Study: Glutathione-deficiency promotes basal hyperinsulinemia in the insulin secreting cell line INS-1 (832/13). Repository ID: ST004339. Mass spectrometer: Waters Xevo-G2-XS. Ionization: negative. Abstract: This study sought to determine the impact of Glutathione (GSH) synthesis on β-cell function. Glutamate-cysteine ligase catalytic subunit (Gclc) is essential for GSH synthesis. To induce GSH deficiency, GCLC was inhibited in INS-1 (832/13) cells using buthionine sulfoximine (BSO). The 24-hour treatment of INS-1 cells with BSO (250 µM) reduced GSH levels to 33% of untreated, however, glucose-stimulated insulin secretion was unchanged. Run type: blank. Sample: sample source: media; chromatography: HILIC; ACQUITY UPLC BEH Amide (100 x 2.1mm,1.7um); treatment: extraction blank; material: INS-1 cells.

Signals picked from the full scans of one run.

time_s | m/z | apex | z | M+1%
464 | 391.153 | 2.8e3 | - | -
464 | 581.085 | 1.3e4 | 1 | 24
464 | 265.146 | 5.4e3 | - | -
465 | 387.046 | 2.3e4 | 1 | 22
465 | 569.173 | 5.6e3 | - | -
465 | 294.879 | 3.2e4 | 1 | 14
465 | 372.857 | 9.8e3 | 1 | 20
465 | 258.948 | 6.5e3 | - | -
465 | 435.125 | 3.5e3 | - | -
465 | 312.890 | 2.1e4 | - | -
465 | 512.572 | 4.3e3 | 2 | 45
466 | 405.084 | 3.6e3 | - | -
466 | 438.124 | 6.5e3 | - | -
466 | 329.006 | 4.2e3 | - | -
466 | 440.132 | 3.9e3 | - | -
466 | 437.118 | 3.8e3 | - | -
466 | 415.092 | 4.1e3 | - | -
466 | 409.055 | 3.5e3 | - | -
467 | 425.080 | 1.6e4 | 1 | 17
467 | 403.068 | 3.2e3 | - | -
467 | 328.020 | 3.1e3 | - | -
467 | 111.008 | 2.3e4 | - | -
467 | 192.022 | 7.9e3 | - | -
467 | 239.017 | 1.2e4 | - | -
467 | 302.066 | 3.5e3 | - | -
468 | 401.068 | 2.7e4 | 1 | 17
468 | 545.213 | 4.9e3 | - | -
468 | 306.079 | 3.5e3 | - | -
468 | 145.060 | 4.7e3 | - | -
468 | 316.115 | 4.0e3 | - | -
468 | 405.126 | 3.1e3 | - | -
468 | 308.098 | 8.1e3 | - | -
468 | 209.029 | 4.0e3 | - | -
469 | 132.028 | 4.5e3 | - | -
470 | 459.177 | 2.9e3 | - | -
470 | 433.199 | 2.1e4 | 1 | 14
470 | 476.191 | 3.1e4 | - | -
470 | 415.189 | 7.8e3 | 1 | 22
471 | 493.152 | 3.8e3 | 1 | 43
471 | 349.163 | 1.8e4 | - | -
471 | 398.123 | 7.8e3 | - | -
471 | 259.129 | 2.9e3 | - | -
471 | 505.987 | 3.1e4 | 1 | 10
471 | 255.107 | 7.5e3 | - | -
471 | 1068.038 | 4.8e3 | - | -
471 | 1070.409 | 4.6e3 | - | -
471 | 527.969 | 4.3e3 | - | -
471 | 496.159 | 4.1e3 | 1 | 38
471 | 948.809 | 3.9e3 | - | -
471 | 948.922 | 3.6e3 | - | -
471 | 431.150 | 3.3e3 | - | -
471 | 540.196 | 3.2e3 | - | -
472 | 145.097 | 2.6e4 | 1 | 7
472 | 239.017 | 2.2e4 | - | -
472 | 154.061 | 1.7e4 | - | -
472 | 1067.536 | 1.0e4 | - | -
472 | 1067.664 | 1.0e4 | - | -
472 | 1067.411 | 7.6e3 | 2 | 103
472 | 1067.282 | 5.6e3 | 2 | 163
472 | 203.102 | 4.2e3 | - | -
472 | 623.296 | 4.0e3 | 1 | 38
472 | 1070.283 | 4.0e3 | - | -
472 | 266.087 | 3.8e3 | - | -
472 | 314.140 | 3.7e3 | - | -
472 | 1070.156 | 3.6e3 | 2 | 79
472 | 449.158 | 3.6e3 | - | -
472 | 136.098 | 3.5e3 | - | -
472 | 1068.167 | 2.8e3 | - | -
472 | 348.177 | 3.7e4 | - | -
472 | 156.077 | 2.5e4 | 1 | 8
472 | 369.197 | 1.5e4 | 1 | 15
472 | 315.136 | 1.4e4 | - | -
472 | 495.199 | 1.4e4 | - | -
472 | 293.064 | 9.4e3 | - | -
472 | 316.112 | 8.3e3 | - | -
472 | 179.123 | 6.1e3 | - | -
472 | 173.341 | 5.3e3 | - | -
472 | 120.011 | 4.1e3 | - | -
472 | 494.203 | 3.7e3 | - | -
472 | 567.195 | 3.5e3 | 1 | 41
472 | 445.193 | 3.3e3 | - | -
472 | 118.046 | 2.9e3 | - | -
472 | 259.020 | 9.1e3 | - | -
472 | 190.070 | 4.3e3 | - | -
472 | 196.071 | 3.5e3 | - | -
473 | 670.469 | 3.2e3 | - | -
473 | 217.082 | 7.3e3 | - | -
474 | 196.993 | 1.4e4 | - | -
474 | 280.101 | 1.3e4 | 1 | 15
474 | 173.956 | 4.0e3 | - | -
474 | 154.946 | 1.8e4 | - | -
474 | 582.119 | 6.9e3 | - | -
475 | 308.099 | 7.1e3 | - | -
475 | 315.100 | 1.2e4 | - | -
475 | 168.113 | 5.0e3 | - | -
475 | 436.134 | 8.6e3 | - | -
476 | 174.946 | 3.0e4 | - | -
476 | 387.046 | 2.4e4 | 1 | 20
476 | 158.924 | 2.0e4 | - | -
476 | 136.963 | 1.8e4 | - | -
476 | 340.841 | 1.8e4 | - | -
476 | 176.935 | 1.0e4 | - | -
476 | 435.125 | 8.9e3 | - | -
476 | 320.062 | 8.5e3 | - | -
476 | 514.948 | 7.4e3 | - | -
476 | 433.116 | 6.5e3 | - | -
476 | 426.022 | 6.2e3 | - | -
476 | 610.113 | 5.9e3 | - | -
476 | 296.870 | 5.5e3 | - | -
476 | 252.924 | 5.0e3 | - | -
476 | 314.882 | 4.4e3 | - | -
476 | 432.111 | 3.8e3 | - | -
476 | 328.020 | 3.1e3 | - | -
476 | 285.016 | 3.0e3 | - | -
476 | 234.914 | 3.6e4 | - | -
476 | 302.053 | 1.2e4 | 1 | 16
476 | 236.904 | 1.2e4 | - | -
476 | 294.879 | 8.7e3 | - | -
476 | 329.005 | 6.1e3 | 1 | 17
476 | 563.120 | 4.9e3 | 1 | 32
476 | 204.032 | 3.4e3 | - | -
476 | 587.132 | 9.0e3 | 1 | 26
476 | 254.914 | 4.9e3 | - | -
477 | 248.970 | 6.8e3 | - | -
477 | 545.212 | 3.2e3 | 1 | 37
477 | 513.150 | 3.3e3 | - | -
478 | 503.970 | 5.7e3 | - | -
478 | 233.031 | 3.4e3 | - | -
478 | 572.180 | 8.5e3 | - | -
478 | 571.179 | 7.5e3 | - | -
478 | 482.959 | 4.5e3 | - | -
478 | 570.176 | 3.5e3 | - | -
478 | 265.149 | 3.2e3 | - | -
478 | 433.198 | 3.2e3 | - | -
479 | 248.973 | 7.0e3 | - | -
479 | 246.058 | 3.5e3 | - | -
479 | 623.293 | 1.5e4 | 1 | 28
479 | 630.209 | 5.8e3 | - | -
479 | 631.208 | 5.5e3 | - | -
479 | 622.292 | 3.6e3 | - | -
479 | 629.203 | 3.0e3 | - | -
479 | 295.085 | 5.2e3 | - | -
479 | 622.300 | 3.9e3 | - | -
479 | 305.066 | 2.9e3 | - | -
479 | 204.048 | 2.9e3 | - | -
479 | 405.125 | 9.6e3 | 1 | 21
479 | 545.243 | 3.4e3 | - | -
480 | 280.101 | 9.7e3 | - | -
480 | 132.029 | 4.5e3 | - | -
480 | 217.119 | 1.8e4 | - | -
480 | 238.094 | 4.8e3 | - | -
480 | 187.108 | 3.1e3 | - | -
481 | 238.091 | 4.6e3 | - | -
481 | 145.375 | 1.9e4 | - | -
481 | 154.061 | 1.4e4 | 1 | 8
481 | 151.117 | 7.5e3 | - | -
481 | 227.103 | 6.7e3 | - | -
481 | 317.872 | 4.8e3 | - | -
481 | 313.183 | 3.8e3 | - | -
481 | 266.084 | 3.1e3 | - | -
481 | 321.061 | 2.9e3 | 1 | 32
481 | 242.104 | 2.9e3 | - | -
481 | 319.062 | 2.2e4 | - | -
481 | 227.099 | 6.8e3 | - | -
481 | 130.086 | 5.3e3 | - | -
481 | 302.055 | 5.2e3 | - | -
481 | 190.071 | 3.3e3 | - | -
482 | 209.029 | 5.4e3 | - | -
482 | 535.084 | 5.0e3 | 2 | 38
482 | 496.159 | 4.0e3 | 1 | 39
482 | 669.150 | 3.5e3 | - | -
482 | 431.149 | 2.9e3 | - | -
482 | 781.186 | 6.1e3 | 1 | 33
482 | 386.094 | 5.6e3 | 2 | 28
482 | 449.105 | 5.2e3 | - | -
482 | 118.041 | 3.3e3 | - | -
482 | 567.194 | 2.9e3 | - | -
482 | 192.022 | 9.2e3 | - | -
482 | 398.121 | 8.8e3 | - | -
482 | 162.030 | 3.4e3 | - | -
483 | 111.008 | 2.7e4 | - | -
486 | 156.011 | 3.5e3 | - | -
486 | 398.823 | 3.0e4 | - | -
486 | 318.857 | 1.4e4 | - | -
486 | 198.908 | 7.8e3 | - | -
486 | 420.805 | 5.7e3 | - | -
487 | 236.904 | 5.7e3 | - | -
488 | 425.121 | 4.6e3 | - | -
488 | 308.097 | 5.0e3 | - | -
488 | 431.146 | 3.3e3 | - | -
488 | 309.099 | 3.2e3 | - | -
492 | 415.094 | 4.8e3 | - | -
492 | 388.049 | 3.2e3 | - | -
492 | 478.788 | 9.9e3 | - | -
492 | 236.904 | 6.1e3 | - | -
492 | 486.129 | 4.2e3 | - | -
492 | 296.872 | 3.2e3 | - | -
492 | 398.828 | 3.8e3 | - | -
492 | 314.885 | 2.9e3 | - | -
493 | 398.114 | 3.3e3 | - | -
